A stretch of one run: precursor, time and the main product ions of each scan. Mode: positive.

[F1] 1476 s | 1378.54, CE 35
mz	Relative
743.29	4
815.35	4
833.98	4
834.66	4
906.43	53
930.42	13
935.45	7
949.37	10
1021.36	93
1038.47	4
1044.68	4
1135.46	22
1136.63	4
1153.52	4
1159.49	9
1232.51	12
1233.56	5
1250.44	100
1269.69	6
1287.62	39
1324.24	3
1334.64	20
1342.50	7
1343.56	10
1348.17	4
1360.02	18
1360.72	51
1361.74	11

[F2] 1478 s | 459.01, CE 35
mz	Relative
229.00	5
232.00	5
246.11	8
250.02	21
274.07	6
281.05	6
331.13	9
338.86	42
348.89	5
352.08	57
353.23	6
364.90	10
368.14	4
382.92	100
386.28	4
400.94	11
412.56	6
414.97	10
415.88	7
420.70	4
422.95	8
424.75	4
430.31	5
431.21	5
438.99	7
440.85	73
441.99	38
458.94	6

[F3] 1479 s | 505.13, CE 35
mz	Relative
230.09	6
257.10	10
274.02	38
275.23	9
276.17	20
371.83	6
373.18	11
387.89	5
389.12	9
390.33	7
391.14	52
392.23	6
410.86	9
413.95	8
428.94	7
459.28	7
460.22	8
461.02	11
462.01	8
469.02	22
470.15	9
476.45	7
477.31	19
484.97	47
486.48	46
487.15	100
488.05	49
495.86	5

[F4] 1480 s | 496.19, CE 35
mz	Relative
265.15	6
318.10	9
332.98	6
353.15	20
367.08	18
377.32	11
377.94	17
380.35	8
381.38	5
382.09	6
383.21	5
401.95	11
402.94	11
405.08	21
407.09	5
421.00	9
449.93	10
451.20	10
452.02	21
453.62	7
460.01	16
460.98	6
468.18	24
475.72	9
477.38	21
478.01	100
479.01	41
486.55	6

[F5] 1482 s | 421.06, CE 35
mz	Relative
210.07	100
326.95	4
347.03	5
375.21	7
376.99	9
385.03	4
393.08	3
400.79	4
402.25	14
402.99	61
403.99	39

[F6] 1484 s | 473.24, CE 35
mz	Relative
147.16	4
226.06	21
230.01	5
244.25	59
340.59	5
341.37	10
358.08	54
359.07	5
378.87	8
379.76	5
382.31	7
411.28	5
412.22	3
421.02	3
426.92	17
428.92	8
429.92	4
436.17	3
436.97	13
438.11	6
439.31	5
443.07	10
447.49	4
453.21	7
454.42	15
455.05	88
456.22	100
472.88	6

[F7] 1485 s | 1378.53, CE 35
mz	Relative
648.37	6
662.31	3
815.34	4
834.49	8
906.36	35
930.07	5
935.56	5
949.38	6
1003.40	3
1021.35	100
1038.46	4
1135.30	17
1136.37	4
1153.41	11
1159.43	3
1232.52	6
1233.49	3
1250.44	88
1269.57	5
1287.66	33
1316.76	5
1330.40	5
1334.60	7
1342.53	5
1343.50	5
1348.43	4
1360.48	64
1361.61	17

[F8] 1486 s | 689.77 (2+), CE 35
mz	Relative
244.24	15
358.24	15
473.36	35
557.64	15
575.01	23
575.92	21
592.71	15
595.94	15
634.63	17
635.52	29
643.48	30
644.51	45
645.78	18
653.09	26
654.10	25
659.32	19
667.40	15
668.12	35
668.95	17
670.06	30
671.10	93
672.06	100
680.17	35
680.85	44
906.35	62
1021.42	71
1135.42	48
1136.42	20

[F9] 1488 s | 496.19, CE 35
mz	Relative
318.21	10
353.27	18
367.16	22
378.00	16
380.26	5
381.20	5
382.04	8
401.91	10
402.98	7
405.11	15
421.04	11
449.56	6
450.44	8
451.36	5
452.05	16
453.20	9
458.07	6
460.02	20
460.91	7
463.08	5
465.55	5
467.61	12
468.30	16
476.16	9
477.32	31
478.01	100
479.07	30
486.61	7

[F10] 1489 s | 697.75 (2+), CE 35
mz	Relative
570.37	25
583.06	16
583.86	14
611.84	10
621.51	10
625.01	12
633.69	24
634.62	11
643.18	27
643.89	16
650.75	14
651.71	17
652.52	49
658.75	9
660.47	12
661.16	10
662.04	11
667.06	34
668.19	9
676.03	77
677.19	17
678.24	22
679.11	53
680.05	100
687.93	11
688.75	64
689.39	17
878.20	10

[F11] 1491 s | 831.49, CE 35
mz	Relative
305.09	7
362.16	20
475.31	9
509.12	8
514.37	10
532.33	60
631.47	50
649.41	14
667.42	25
716.85	25
717.62	7
744.75	7
773.85	7
777.43	9
784.98	13
785.79	10
786.99	9
787.81	9
794.87	27
795.65	16
799.52	12
801.27	13
808.39	15
810.35	9
811.36	15
812.23	20
812.99	100
813.70	86

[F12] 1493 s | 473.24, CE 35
mz	Relative
226.19	19
230.05	6
244.20	69
327.11	5
340.57	7
341.24	14
358.27	75
379.06	17
381.80	6
392.20	5
410.13	5
411.23	8
427.16	15
428.19	7
429.04	6
434.81	5
436.84	15
438.08	15
439.29	9
443.27	5
445.07	6
452.97	7
454.46	26
455.08	91
456.21	100
457.13	5
463.58	5
472.90	8

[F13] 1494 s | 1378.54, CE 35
mz	Relative
815.28	6
834.24	11
906.41	41
930.40	7
1021.40	77
1114.27	6
1134.77	6
1135.51	18
1153.47	10
1159.59	10
1206.52	7
1232.10	5
1232.93	10
1249.84	11
1250.56	100
1269.55	5
1287.45	36
1299.10	5
1334.64	8
1337.40	6
1341.75	9
1342.56	5
1354.30	11
1355.69	6
1356.35	8
1359.10	7
1360.47	69
1361.51	14

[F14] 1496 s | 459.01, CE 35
mz	Relative
246.14	7
249.94	22
273.93	13
331.09	11
339.00	48
343.04	6
344.97	7
350.13	5
352.00	55
353.19	5
364.92	20
366.12	6
382.97	100
397.04	6
399.52	5
401.07	9
413.02	10
414.07	8
414.88	8
420.87	7
422.88	13
423.87	7
429.24	8
430.13	6
438.91	9
440.28	25
441.10	99
442.14	45

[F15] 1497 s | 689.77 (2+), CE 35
mz	Relative
358.10	16
473.24	30
553.91	10
557.95	22
576.03	23
595.82	12
635.42	10
636.44	17
644.17	44
645.09	24
646.06	11
654.04	24
659.13	12
660.09	10
667.94	40
668.80	37
669.90	15
671.07	15
671.89	100
672.95	34
681.09	52
681.90	22
906.39	48
907.48	16
1021.39	47
1022.42	18
1135.41	37
1136.41	15

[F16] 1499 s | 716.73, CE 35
mz	Relative
602.34	14
622.89	9
626.13	12
641.84	8
645.41	9
649.09	32
649.89	14
653.00	10
656.21	16
661.46	10
662.45	38
663.46	10
670.74	32
671.56	68
672.57	12
676.86	8
679.90	10
680.87	13
686.16	16
689.93	12
694.25	60
694.98	100
696.30	12
697.22	11
698.09	53
699.05	63
707.02	40
707.89	41

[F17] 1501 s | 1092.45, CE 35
mz	Relative
341.17	15
358.19	34
456.32	19
473.45	44
504.35	18
505.23	31
588.38	19
618.31	22
620.34	15
689.50	13
716.95	27
731.37	17
735.26	36
748.17	47
804.31	14
814.31	22
831.54	35
832.33	52
844.34	13
849.26	42
861.36	50
946.43	16
1001.41	76
1056.56	13
1057.47	29
1073.73	41
1074.55	100
1075.48	88

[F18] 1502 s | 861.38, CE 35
mz	Relative
341.21	17
358.27	34
456.07	21
458.24	15
473.32	72
504.19	14
505.13	14
529.30	19
571.45	13
573.17	16
583.20	17
588.49	22
590.27	12
600.22	15
601.18	67
618.35	85
731.24	12
746.85	36
748.14	19
770.33	36
824.69	21
825.47	17
826.35	30
829.50	14
840.72	16
842.46	56
843.32	100
844.29	71

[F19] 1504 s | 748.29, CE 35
mz	Relative
244.18	15
276.17	6
341.18	13
358.15	26
391.16	12
402.96	25
456.24	14
460.23	12
470.14	6
473.29	82
474.20	7
477.03	10
487.24	15
488.23	12
502.10	31
505.07	49
602.22	8
633.75	14
657.34	9
712.13	11
713.37	10
716.25	8
725.55	9
726.28	7
729.01	7
729.70	26
730.38	57
731.33	100

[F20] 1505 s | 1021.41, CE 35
mz	Relative
473.35	7
505.30	3
748.36	4
778.27	6
906.52	6
930.42	8
949.24	4
985.56	3
986.42	4
1002.72	7
1003.66	34
1004.48	100

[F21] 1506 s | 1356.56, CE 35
mz	Relative
473.35	18
549.28	6
588.24	10
748.24	16
751.44	6
848.41	6
861.47	13
884.20	14
981.50	10
999.28	13
1004.37	13
1021.45	14
1077.63	7
1078.42	7
1092.52	29
1095.45	9
1096.34	17
1113.28	12
1193.44	8
1265.59	30
1312.63	7
1319.88	7
1321.71	11
1322.49	10
1324.66	6
1337.83	12
1338.55	100
1339.55	34

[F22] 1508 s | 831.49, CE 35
mz	Relative
339.25	8
362.37	13
475.20	6
532.35	37
566.33	6
631.42	23
649.51	8
667.12	8
696.02	8
703.51	11
716.75	24
717.52	11
732.28	7
736.83	7
737.91	6
776.37	10
782.97	7
784.62	13
785.64	14
794.63	15
795.51	12
796.74	7
801.21	11
809.18	12
810.59	7
811.51	15
812.67	69
813.57	100

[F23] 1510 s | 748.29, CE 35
mz	Relative
244.20	12
276.19	7
341.26	13
358.18	26
391.04	12
402.32	6
403.09	16
456.35	13
460.25	10
473.26	84
474.22	7
477.18	10
487.15	14
488.22	10
501.93	24
505.10	47
585.26	9
602.28	7
633.78	10
657.25	10
701.96	6
711.73	11
712.74	8
713.41	10
725.55	10
729.48	23
730.30	55
731.28	100

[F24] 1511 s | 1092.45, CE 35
mz	Relative
341.24	16
358.15	36
473.35	62
503.99	19
505.06	31
571.34	19
588.30	19
618.14	21
671.18	12
717.25	22
731.25	20
735.14	25
741.34	17
748.36	30
760.31	20
814.28	25
831.25	14
832.33	52
844.42	21
849.29	41
861.35	55
983.36	13
1001.38	89
1057.53	43
1072.95	12
1073.72	24
1074.47	98
1075.45	100

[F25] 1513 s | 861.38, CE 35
mz	Relative
274.07	11
341.21	20
358.38	32
456.28	11
458.08	21
473.28	78
504.13	13
505.07	13
529.26	12
555.33	11
571.17	11
583.29	13
588.35	27
590.34	14
600.13	10
601.09	50
618.38	56
697.99	10
746.76	31
747.87	11
770.39	31
815.85	10
825.07	21
826.40	48
841.14	10
842.45	40
843.37	100
844.42	46

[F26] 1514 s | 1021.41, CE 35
mz	Relative
358.17	4
473.30	6
778.15	5
906.42	4
930.46	6
949.27	4
985.24	4
1002.84	11
1003.63	23
1004.41	100

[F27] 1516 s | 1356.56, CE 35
mz	Relative
473.39	22
731.31	7
748.21	20
861.44	6
866.21	9
884.42	9
999.28	18
1004.42	12
1021.36	8
1050.13	6
1077.71	7
1078.42	12
1092.40	17
1095.30	13
1096.34	8
1113.56	27
1210.97	6
1247.58	9
1265.56	25
1312.00	15
1312.74	8
1320.53	7
1321.54	15
1330.25	8
1336.72	9
1337.79	9
1338.62	100
1339.63	38

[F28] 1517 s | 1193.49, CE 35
mz	Relative
473.08	37
505.08	16
588.25	23
664.24	25
693.52	12
713.35	13
731.39	16
778.33	15
818.18	22
836.30	16
861.27	22
915.09	17
932.40	33
933.28	62
950.37	28
986.44	14
1004.47	41
1021.35	58
1079.10	13
1084.51	14
1102.55	31
1130.55	15
1140.35	19
1149.50	60
1158.33	19
1174.71	52
1175.61	100
1176.41	65

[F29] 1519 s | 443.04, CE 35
mz	Relative
155.97	8
199.98	36
231.91	10
233.98	4
264.90	32
266.02	100
323.08	15
333.98	4
336.17	13
349.04	4
355.10	4
384.14	3
385.12	3
398.10	3
398.96	5
406.83	8
414.22	5
422.79	4
424.18	21
425.10	38
426.08	46
442.66	3

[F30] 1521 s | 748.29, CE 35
mz	Relative
244.18	15
341.27	15
358.21	25
373.08	7
391.17	14
402.92	22
456.28	15
460.19	9
473.29	92
474.16	8
477.09	10
487.16	12
488.23	9
502.10	28
505.10	44
602.22	6
633.84	13
657.19	9
701.93	9
703.07	10
711.59	12
713.33	14
716.97	8
725.56	7
729.45	18
730.30	66
731.42	100
738.70	7

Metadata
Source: Homo sapiens
Instrument: Thermo LTQ XL
Study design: In-gel proteomic characterization of pooled exercise-induced sweat to deepen coverage of the sweat protein content. Pooled sweat was separated on two SDS-PAGE gels with different loading (peptide-based vs protein-based), and gel slices were analysed.
Preparation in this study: Sweat pooled, frozen, lyophilized; SDS-PAGE in 2 gels (175 ug peptides or 2 ug protein), slices excised, in-gel digested, reversed-phase nanoLC-MS/MS (Easy-Spray PepMap) on LTQ XL.
Sample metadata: fraction: gel slice 5; treatment: exercise on treadmill; material: sweat; method: gel loaded with 175ug_Peptide
Project: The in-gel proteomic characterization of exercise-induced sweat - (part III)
